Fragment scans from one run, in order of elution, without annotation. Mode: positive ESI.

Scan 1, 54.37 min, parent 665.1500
#质荷比, 相对强度 (%)
173.1324, 100
535.3342, 72
175.1328, 65
495.2654, 55
357.2418, 39
363.2886, 39
351.3001, 39
157.1223, 33
233.1742, 31
359.0280, 30
551.3281, 30
536.3385, 29
352.2812, 26
333.2896, 24
174.1359, 23
496.2690, 23
439.2035, 23
358.2454, 23
227.2007, 23
261.2567, 22
369.3105, 18
259.2422, 16
149.0235, 15
552.3309, 14
177.1641, 14
260.2445, 13
255.2102, 12
364.2923, 11
237.2208, 11
645.4874, 11
359.2520, 10
591.3938, 10
149.1324, 9
165.1639, 9
151.1483, 9
225.0426, 8

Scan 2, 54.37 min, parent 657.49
#质荷比, 相对强度 (%)
227.2004, 100
283.2627, 95
175.1329, 73
233.1746, 28
157.1221, 27
255.2315, 18
149.0234, 9
159.1379, 8
292.2988, 7
432.3679, 7
176.1361, 7
291.2164, 6
563.3757, 6
173.1325, 6
278.2837, 5
257.2254, 5
389.2488, 5

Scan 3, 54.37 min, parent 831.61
#质荷比, 相对强度 (%)
175.1330, 100
233.1744, 53
184.0733, 42
299.0612, 34
355.0690, 25
682.4050, 23
285.0089, 22
307.2632, 22
683.4586, 21
359.0273, 20
173.1325, 19
225.0422, 18
441.2988, 16
413.2657, 15
177.1640, 12
176.1360, 11
283.0182, 10
239.0937, 10
679.4631, 10
291.2162, 9
259.2417, 8
367.2687, 8
457.4023, 8
737.5013, 8
227.2003, 8
447.2902, 7
795.5415, 7
234.1781, 7
478.3276, 7
223.0631, 6
279.1587, 6
173.1175, 6
621.4192, 6
563.3751, 6
215.1636, 6
300.0611, 6

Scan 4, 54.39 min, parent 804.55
#质荷比, 相对强度 (%)
413.2658, 100
184.0733, 35
414.2690, 34
301.1405, 31
302.1443, 7
175.1329, 6
415.2721, 5
189.0160, 5

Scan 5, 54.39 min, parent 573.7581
#质荷比, 相对强度 (%)
175.1329, 100
157.1223, 45
233.1745, 35
413.2679, 25
283.2628, 23
149.0233, 21
176.1362, 11
133.0857, 10
225.0425, 10
223.0633, 10
182.1903, 9
159.1379, 8
291.2159, 8
227.2006, 8
414.2714, 7
309.2273, 7
362.1416, 6
571.4616, 6
251.1850, 6
563.3765, 6
173.1173, 5
367.2689, 5
173.1325, 5

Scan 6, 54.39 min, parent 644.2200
#质荷比, 相对强度 (%)
173.1325, 100
385.2372, 68
135.1169, 64
259.2419, 59
357.2424, 55
175.1330, 34
386.2394, 21
358.2457, 18
260.2452, 18
265.1956, 17
174.1359, 17
233.1745, 15
157.1220, 14
177.1638, 12
287.2357, 11
185.1323, 11
149.1326, 9
149.0234, 9
255.2099, 9
136.1204, 7
133.1015, 6
361.2738, 6
269.2254, 5

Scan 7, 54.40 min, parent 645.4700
#质荷比, 相对强度 (%)
535.3336, 100
173.1325, 59
259.2420, 42
385.2367, 40
643.4711, 39
135.1169, 37
357.2422, 34
175.1327, 25
386.2408, 14
260.2448, 12
479.2751, 12
358.2458, 11
265.1942, 10
233.1744, 10
174.1357, 9
157.1224, 9
185.1324, 8
287.2369, 8
149.1326, 8
177.1639, 7
591.3913, 6
136.1201, 6

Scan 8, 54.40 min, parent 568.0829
#质荷比, 相对强度 (%)
278.2839, 100
264.2684, 55
175.1330, 29
266.2839, 28
227.2005, 20
279.2878, 19
149.0233, 16
157.1224, 15
252.2685, 14
296.2943, 10
233.1745, 10
265.2718, 10
425.8255, 6
282.2783, 6
267.2872, 4
407.8174, 4

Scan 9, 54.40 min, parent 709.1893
#质荷比, 相对强度 (%)
278.2840, 100
162.1125, 37
460.3631, 36
175.1330, 32
691.6345, 28
486.3786, 22
279.2874, 21
604.5667, 21
236.1492, 19
336.3260, 17
692.6398, 15
233.1744, 14
380.3151, 14
227.2005, 14
707.5432, 13
442.3529, 13
468.3685, 12
157.1223, 11
647.6457, 11
470.3839, 11
352.3208, 11
266.2838, 9
605.5695, 9
530.5289, 8
184.0734, 7
461.3663, 7
422.3633, 7
588.5718, 6
292.2997, 6
665.6550, 6
439.3903, 6
648.6470, 5
471.3865, 5
381.3201, 4
487.3818, 4
149.0233, 4

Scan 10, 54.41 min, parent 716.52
#质荷比, 相对强度 (%)
184.0734, 100
175.1330, 23
575.5038, 21
149.0234, 16
227.2005, 15
714.6159, 15
475.3831, 13
233.1745, 11
476.3851, 11
576.5060, 10
157.1224, 9
236.1491, 8
457.3700, 7
713.6113, 6
474.3802, 6
577.5174, 6
458.3739, 5

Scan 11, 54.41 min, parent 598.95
#质荷比, 相对强度 (%)
175.1330, 100
311.2943, 57
157.1224, 50
309.2781, 45
233.1747, 41
149.0235, 31
296.2938, 21
312.2977, 17
291.2160, 11
176.1364, 10
299.0618, 9
255.2322, 9
159.1379, 9
227.2000, 9
133.0863, 8
485.3172, 7
413.2671, 7
285.0096, 7
301.0598, 4
278.2831, 4

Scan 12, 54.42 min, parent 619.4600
#质荷比, 相对强度 (%)
175.1330, 100
233.1750, 50
157.1222, 47
149.0234, 23
310.2814, 20
309.2790, 19
133.0861, 16
227.2000, 14
176.1363, 13
291.2162, 10
159.1379, 10
617.5850, 9
367.2691, 9
251.1860, 7
509.2798, 5
505.3335, 5
563.3756, 5
309.2253, 4

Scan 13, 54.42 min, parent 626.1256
#质荷比, 相对强度 (%)
149.0233, 100
227.2005, 89
175.1329, 84
157.1224, 44
233.1747, 35
167.0339, 17
355.0712, 12
285.0096, 11
159.1379, 9
299.0616, 8
283.2628, 8
176.1359, 7
621.4192, 7
499.3335, 7
150.0271, 7
234.1790, 6
225.0441, 6

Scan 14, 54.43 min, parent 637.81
#质荷比, 相对强度 (%)
175.1329, 100
233.1746, 47
149.0234, 44
157.1224, 43
176.1364, 13
171.1019, 11
291.2165, 11
509.2818, 10
447.2921, 10
159.1379, 9
621.4205, 9
505.3362, 9
563.3791, 8
309.2267, 8
367.2690, 8
234.1785, 7
227.2004, 7
184.0735, 7
389.2509, 6
231.1585, 6
133.0862, 6
167.0341, 6
173.1173, 6
199.1689, 5
251.1852, 5
158.1255, 5
215.1639, 4
383.1397, 4
565.3464, 4
171.1379, 4
264.0653, 4

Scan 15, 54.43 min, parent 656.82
#质荷比, 相对强度 (%)
175.1329, 100
233.1746, 46
157.1223, 43
227.2004, 33
149.0235, 15
176.1367, 12
251.1843, 8
291.2161, 8
309.2258, 7
367.2675, 6
159.1379, 6
173.1175, 6
621.4172, 6
234.1773, 6
425.3094, 5
283.2623, 5
447.2914, 5
215.1645, 5
505.3334, 5
292.2992, 5
432.3663, 5
228.2032, 5
278.2847, 4

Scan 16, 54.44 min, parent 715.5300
#质荷比, 相对强度 (%)
713.6111, 100
475.3822, 97
474.3785, 72
184.0733, 65
175.1329, 64
236.1491, 48
457.3716, 43
575.5037, 41
149.0233, 29
456.3677, 29
227.2005, 28
233.1747, 27
157.1223, 25
476.3839, 21
237.1522, 14
576.5076, 14
712.6102, 11
458.3749, 10
176.1362, 7
159.1377, 5
265.2519, 5
367.2670, 5
237.2206, 5
168.0783, 5
679.4611, 5
489.3963, 5
291.2163, 5
149.1325, 5
477.3896, 5
234.1780, 4
251.1859, 4

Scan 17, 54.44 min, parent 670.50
#质荷比, 相对强度 (%)
446.3837, 100
447.3870, 29
175.1329, 12
227.2003, 8
432.3685, 8
149.0234, 6
233.1746, 6
157.1223, 5

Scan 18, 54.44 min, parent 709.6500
#质荷比, 相对强度 (%)
278.2840, 100
460.3627, 40
162.1125, 33
175.1329, 32
486.3786, 28
691.6344, 26
236.1493, 22
279.2874, 21
604.5667, 19
709.6455, 19
692.6373, 17
336.3263, 17
442.3529, 17
227.2007, 14
233.1745, 14
380.3150, 13
468.3683, 12
266.2838, 12
157.1222, 11
352.3206, 11
605.5684, 10
647.6442, 9
461.3665, 9
530.5287, 8
487.3827, 8
470.3839, 8
422.3626, 7
184.0732, 7
588.5724, 6
707.5396, 6
149.0234, 6
648.6457, 6
292.2989, 5
439.3882, 5
337.3292, 5
474.3788, 4

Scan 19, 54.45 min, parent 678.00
#质荷比, 相对强度 (%)
259.2419, 100
173.1325, 65
177.1638, 65
357.2422, 58
189.1638, 24
227.2005, 21
260.2452, 19
283.2628, 19
361.2735, 15
358.2455, 14
175.1331, 13
551.3281, 11
643.4719, 9
178.1674, 9
174.1359, 7
495.2646, 7
255.2102, 7
163.1482, 6
157.1224, 6
537.4889, 5
284.2657, 5
185.1325, 5
644.4788, 5
149.1323, 5
363.2892, 5
233.1744, 4
190.1667, 4

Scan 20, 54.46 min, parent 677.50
#质荷比, 相对强度 (%)
259.2419, 100
177.1638, 61
357.2419, 54
173.1326, 51
189.1638, 27
283.2628, 24
227.2006, 20
260.2454, 14
175.1332, 14
361.2733, 14
643.4725, 12
358.2455, 10
644.4780, 6
157.1224, 6
178.1671, 6
233.1748, 6
149.1326, 5
537.4888, 5
255.2095, 4
284.2651, 4
228.2033, 4
174.1356, 4

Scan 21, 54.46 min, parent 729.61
#质荷比, 相对强度 (%)
548.5402, 100
549.5437, 53
184.0733, 36
270.2789, 26
278.2839, 21
296.2945, 19
550.5466, 11
175.1330, 11
314.3051, 9
530.5295, 7
271.2825, 6
279.2890, 5
233.1747, 4

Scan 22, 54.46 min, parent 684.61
#质荷比, 相对强度 (%)
446.3839, 100
684.6128, 44
447.3875, 28
149.0234, 12
175.1329, 11
227.2005, 10
309.2790, 10
233.1747, 5
157.1224, 4
458.3847, 4
448.3897, 4

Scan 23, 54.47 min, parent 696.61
#质荷比, 相对强度 (%)
458.3838, 100
696.6138, 41
459.3869, 31
474.3789, 24
460.3604, 24
236.1489, 13
456.3691, 12
442.3532, 10
175.1330, 8
149.0234, 5

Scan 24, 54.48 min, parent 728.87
#质荷比, 相对强度 (%)
548.5402, 100
549.5435, 47
270.2789, 25
184.0733, 25
296.2946, 19
278.2838, 19
175.1329, 11
550.5471, 10
314.3049, 8
530.5305, 5
233.1749, 5
271.2823, 5
297.2982, 4

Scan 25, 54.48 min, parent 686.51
#质荷比, 相对强度 (%)
446.3838, 100
684.6130, 39
447.3871, 35
149.0233, 20
175.1328, 11
227.2005, 8
448.3916, 6
309.2783, 6
233.1748, 6
157.1223, 5
359.0280, 4

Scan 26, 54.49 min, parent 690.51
#质荷比, 相对强度 (%)
549.4881, 100
551.5025, 73
175.1329, 66
550.4909, 43
233.1746, 35
149.0233, 33
157.1223, 31
184.0734, 19
377.3166, 16
227.2006, 14
278.2841, 13
237.2211, 12
292.2994, 12
378.2995, 11
239.2371, 10
395.3256, 10
313.2720, 8
290.2831, 8
280.2631, 8
359.3055, 8
176.1361, 7
149.1325, 7
159.1378, 7
291.2166, 7
282.2777, 6
234.1779, 4
150.0271, 4
173.1170, 4

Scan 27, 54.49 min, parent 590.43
#质荷比, 相对强度 (%)
175.1329, 100
283.2631, 98
233.1744, 39
413.2661, 24
284.2661, 17
478.3279, 15
574.5502, 13
176.1361, 10
285.0086, 9
227.2007, 9
321.1694, 8
291.2157, 8
251.1852, 7
309.2260, 7
355.0690, 7
174.0718, 7
572.5414, 7
362.1392, 7
247.2057, 7
184.0732, 6

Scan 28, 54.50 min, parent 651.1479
#质荷比, 相对强度 (%)
175.1329, 100
233.1746, 40
157.1223, 40
223.0637, 24
536.3371, 19
149.0233, 18
225.0430, 16
537.3414, 13
227.2005, 11
176.1363, 11
159.1382, 10
299.0610, 10
291.2166, 7
309.2260, 7
171.1381, 7
234.1781, 6
367.2684, 6
251.1848, 6
173.1174, 6
184.0734, 5
465.3291, 5
309.2786, 5
368.3895, 5

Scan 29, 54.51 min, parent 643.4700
#质荷比, 相对强度 (%)
173.1325, 100
643.4720, 86
385.2370, 78
135.1169, 60
259.2416, 58
357.2415, 57
175.1329, 43
233.1740, 18
265.1951, 18
157.1224, 18
386.2406, 17
260.2455, 16
174.1359, 13
149.1325, 12
287.2379, 12
358.2451, 12
177.1640, 12
185.1325, 9
133.1015, 8
136.1203, 4

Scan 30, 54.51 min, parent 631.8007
#质荷比, 相对强度 (%)
175.1329, 100
149.0234, 48
233.1748, 40
157.1223, 38
528.3922, 23
165.0910, 22
527.3881, 20
612.4464, 16
159.1384, 11
500.3251, 11
611.4470, 10
377.2823, 9
176.1365, 9
392.3061, 9
472.3296, 8
291.2173, 8
227.2000, 8
471.3260, 8
413.2672, 7
133.0859, 7
556.3884, 7
167.0339, 7
499.3201, 6
367.2674, 6
225.1273, 6
505.3373, 6
309.2275, 6
613.4526, 6
443.2576, 5
444.2630, 5
228.2046, 5
563.3759, 5
555.3827, 5
173.1180, 5
193.1429, 4

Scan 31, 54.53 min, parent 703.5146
#质荷比, 相对强度 (%)
184.0734, 100
227.2005, 71
309.2785, 56
175.1330, 47
563.5031, 32
312.3257, 28
149.0234, 24
233.1747, 22
157.1224, 20
310.2816, 14
564.5071, 14
228.2040, 13
290.2837, 13
292.2996, 9
299.0619, 8
285.0089, 7
355.0703, 7
313.3292, 7
359.0293, 6
297.2568, 6
168.0787, 5
304.2991, 5
575.3300, 5
368.3877, 5
278.2845, 5
563.3808, 5
679.4586, 5
159.1382, 4
505.3336, 4
621.4178, 4

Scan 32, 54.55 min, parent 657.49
#质荷比, 相对强度 (%)
175.1329, 100
233.1747, 41
157.1224, 40
227.2005, 37
283.2628, 18
149.0234, 10
563.3790, 10
176.1363, 10
291.2176, 9
159.1382, 9
173.1174, 8
309.2271, 8
447.2921, 7
505.3372, 7
367.2690, 7
251.1847, 6
234.1775, 6
389.2494, 5
621.4161, 5
228.2036, 5
193.1432, 5
425.3111, 4
292.2986, 4
255.2314, 4
257.2254, 4

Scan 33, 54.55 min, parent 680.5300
#质荷比, 相对强度 (%)
173.1325, 100
259.2418, 85
357.2420, 63
177.1637, 60
551.3282, 50
495.2654, 35
189.1637, 27
260.2452, 23
552.3303, 20
358.2450, 19
255.2106, 19
261.2573, 18
363.2890, 18
361.2729, 17
175.1327, 17
174.1359, 16
607.3908, 12
178.1671, 12
458.3826, 11
496.2677, 10
439.2022, 10
643.4730, 9
205.1947, 9
185.1330, 8
233.1746, 8
163.1481, 8
157.1222, 8
149.1325, 7
645.4831, 7
151.1484, 6
190.1674, 5
608.3932, 5
644.4741, 5
265.1951, 5
179.1793, 5
364.2935, 5

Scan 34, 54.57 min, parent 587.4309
#质荷比, 相对强度 (%)
175.1330, 100
157.1223, 51
233.1745, 41
413.2660, 26
149.0234, 26
227.2004, 25
427.2872, 24
228.2038, 21
478.3272, 11
505.3331, 11
176.1362, 11
133.0860, 10
159.1378, 10
174.0719, 8
203.0927, 8
447.2906, 8
158.1257, 7
264.0644, 7
563.3771, 7
304.0995, 7
409.2778, 6
362.1408, 6
473.3179, 6
232.1132, 6
291.2165, 6
260.1356, 6
313.2733, 6
389.2495, 6
301.1407, 6
529.3803, 6
173.1174, 6
173.0721, 6
234.1782, 6
130.1590, 5
309.2263, 5
123.1173, 5

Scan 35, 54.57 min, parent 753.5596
#质荷比, 相对强度 (%)
184.0733, 100
175.1329, 77
227.2004, 54
233.1745, 38
565.5187, 29
157.1223, 28
751.5695, 17
566.5222, 13
228.2039, 11
291.2163, 10
255.2320, 10
185.0769, 9
159.1379, 8
307.2629, 7
176.1362, 7
563.5052, 7
367.2689, 6
309.2274, 6
173.1173, 5
447.2942, 5
234.1780, 5
413.2668, 5
505.3337, 5
368.3876, 5
563.3762, 5
251.1854, 5
225.0430, 5
621.4147, 5
389.2505, 4
425.3117, 4
313.2734, 4
299.0619, 4
679.4605, 4
478.3301, 4
212.1030, 4

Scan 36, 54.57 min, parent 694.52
#质荷比, 相对强度 (%)
458.3838, 100
175.1330, 11
149.0234, 8
233.1748, 6
551.5030, 5
157.1223, 4

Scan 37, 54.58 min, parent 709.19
#质荷比, 相对强度 (%)
278.2840, 100
460.3630, 61
486.3789, 38
162.1125, 35
236.1491, 31
175.1330, 28
691.6344, 27
442.3526, 21
279.2874, 21
604.5663, 19
468.3686, 18
336.3257, 17
692.6374, 15
227.2004, 14
233.1745, 13
461.3661, 13
352.3212, 12
157.1224, 11
605.5692, 10
380.3151, 10
266.2840, 10
487.3828, 9
647.6452, 9
422.3621, 7
292.3002, 6
588.5682, 6
530.5298, 6
184.0732, 6
665.6544, 6
469.3721, 5
337.3294, 5
149.0236, 5
648.6473, 5
443.3571, 5

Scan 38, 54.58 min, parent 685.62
#质荷比, 相对强度 (%)
446.3837, 100
447.3871, 34
685.6151, 26
149.0233, 8
448.3903, 6
175.1328, 5

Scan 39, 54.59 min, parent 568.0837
#质荷比, 相对强度 (%)
278.2841, 100
264.2684, 48
175.1330, 32
266.2842, 28
227.2005, 26
279.2876, 20
149.0235, 17
157.1224, 16
252.2685, 13
296.2945, 13
233.1748, 10
265.2722, 10
425.8282, 5
267.2891, 5
282.2786, 5
422.8044, 4
407.8169, 4

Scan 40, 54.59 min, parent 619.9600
#质荷比, 相对强度 (%)
175.1328, 100
157.1223, 44
233.1743, 33
509.2801, 23
149.0233, 20
227.2000, 17
383.1389, 14
176.1363, 10
133.0859, 10
327.0773, 9
251.1847, 9
505.3321, 8
159.1381, 8
309.2787, 7
453.2182, 7
565.3423, 7
291.2162, 7
563.3721, 7
447.2921, 7
184.0740, 6
173.1179, 6

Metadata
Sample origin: Theonella swinhoei
Mass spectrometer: Q Exactive
This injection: material: whole sponge; strain: yellow chemotype
Study: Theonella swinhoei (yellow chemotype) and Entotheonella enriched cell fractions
